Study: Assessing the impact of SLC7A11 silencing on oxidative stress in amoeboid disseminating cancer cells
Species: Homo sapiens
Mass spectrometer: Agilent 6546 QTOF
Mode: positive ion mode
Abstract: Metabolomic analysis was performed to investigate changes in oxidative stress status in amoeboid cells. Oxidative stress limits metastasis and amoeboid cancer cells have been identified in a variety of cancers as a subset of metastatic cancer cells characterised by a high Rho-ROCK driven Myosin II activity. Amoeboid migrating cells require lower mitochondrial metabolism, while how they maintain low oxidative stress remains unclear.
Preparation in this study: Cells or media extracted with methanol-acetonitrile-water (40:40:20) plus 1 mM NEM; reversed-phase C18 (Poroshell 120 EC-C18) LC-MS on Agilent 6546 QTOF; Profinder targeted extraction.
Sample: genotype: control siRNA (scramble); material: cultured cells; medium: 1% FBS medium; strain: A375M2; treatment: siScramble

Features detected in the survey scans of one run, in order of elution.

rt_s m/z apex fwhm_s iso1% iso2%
245 214.927 1.1e4 20 - -
245 121.050 9.4e3 21 - -
245 676.752 4.4e3 25 - -
245 943.987 4.4e3 20 - -
246 434.844 1.7e4 29 - -
246 258.881 1.0e4 30 - -
246 298.870 8.3e3 19 - -
246 117.931 4.5e3 17 - -
247 246.934 9.0e3 28 - -
247 654.773 5.8e3 7 - -
247 450.017 5.2e3 13 - -
247 428.035 4.8e3 15 - -
248 414.839 5.3e3 19 - -
249 302.891 5.1e3 22 - -
249 626.773 5.1e3 20 - -
251 102.925 1.3e4 21 - -
253 396.875 6.1e3 7 - -
253 126.936 4.8e3 8 - -
254 352.909 2.2e4 8 - -
254 218.939 2.0e4 158 - -
254 368.875 1.4e4 4 - -
254 182.964 9.1e3 5 - -
254 242.001 8.6e3 7 - -
254 128.985 8.0e3 5 - -
254 138.974 7.1e3 4 - -
254 433.928 6.0e3 9 - -
254 439.945 5.2e3 8 - -
254 380.908 5.2e3 6 - -
254 336.932 4.9e3 4 - -
254 126.947 4.5e3 6 - -
255 170.012 1.5e4 6 - -
255 411.947 1.4e4 7 34 -
255 139.024 1.1e4 7 - -
255 292.957 9.4e3 6 - -
255 314.950 9.0e3 7 32 -
255 176.946 8.7e3 6 - -
255 109.991 7.9e3 8 - -
255 214.010 7.8e3 7 - -
255 351.994 7.8e3 4 - -
255 132.957 6.4e3 5 - -
255 214.002 6.0e3 7 - -
255 375.977 5.6e3 5 - -
255 395.968 4.8e3 6 - -
255 417.964 4.7e3 7 - -
256 118.086 1.9e4 6 - -
256 192.998 1.7e4 6 17 -
256 254.998 1.6e4 4 - -
256 396.896 1.3e4 32 - -
256 241.078 1.3e4 4 - -
256 134.044 1.3e4 6 - -
256 144.101 1.0e4 6 - -
256 167.018 9.3e3 6 - -
256 145.049 8.4e3 6 - -
256 269.110 8.3e3 6 - -
256 209.127 8.2e3 6 - -
256 373.986 7.8e3 5 - -
256 389.049 7.6e3 4 - -
256 211.008 6.9e3 5 - -
256 281.123 6.0e3 5 - -
256 158.969 5.9e3 37 - -
256 316.940 5.7e3 5 - -
256 368.973 5.7e3 6 - -
256 373.085 5.2e3 5 - -
256 154.034 4.9e3 6 - -
256 116.034 4.8e3 5 - -
256 176.055 4.8e3 5 - -
256 587.910 4.8e3 7 - -
256 395.981 4.3e3 5 - -
257 406.028 1.6e4 5 41 -
257 423.006 1.3e4 5 - -
257 100.011 1.2e4 6 - -
257 363.092 1.1e4 7 - -
257 202.180 1.0e4 7 - -
257 272.160 9.6e3 6 - -
257 105.000 9.4e3 5 - -
257 313.062 8.6e3 5 - -
257 390.061 8.2e3 4 - -
257 434.942 7.8e3 6 - -
257 412.960 7.7e3 4 - -
257 248.031 7.6e3 6 - -
257 619.163 7.4e3 7 29 -
257 428.009 7.1e3 5 - -
257 456.924 5.8e3 6 - -
257 229.154 5.8e3 6 - -
257 122.059 5.6e3 8 - -
257 341.110 5.1e3 5 - -
257 252.964 4.9e3 5 - -
257 252.971 4.7e3 5 - -
257 598.970 4.5e3 4 - -
257 642.935 4.5e3 5 - -
257 392.956 4.4e3 5 - -
258 169.097 1.9e4 9 19 -
258 106.065 1.9e4 6 - -
258 428.925 1.7e4 6 - -
258 481.042 1.3e4 5 - -
258 123.067 9.7e3 6 - -
258 111.007 9.5e3 6 - -
258 258.980 9.3e3 6 - -
258 451.004 7.2e3 5 - -
258 230.988 7.2e3 5 - -
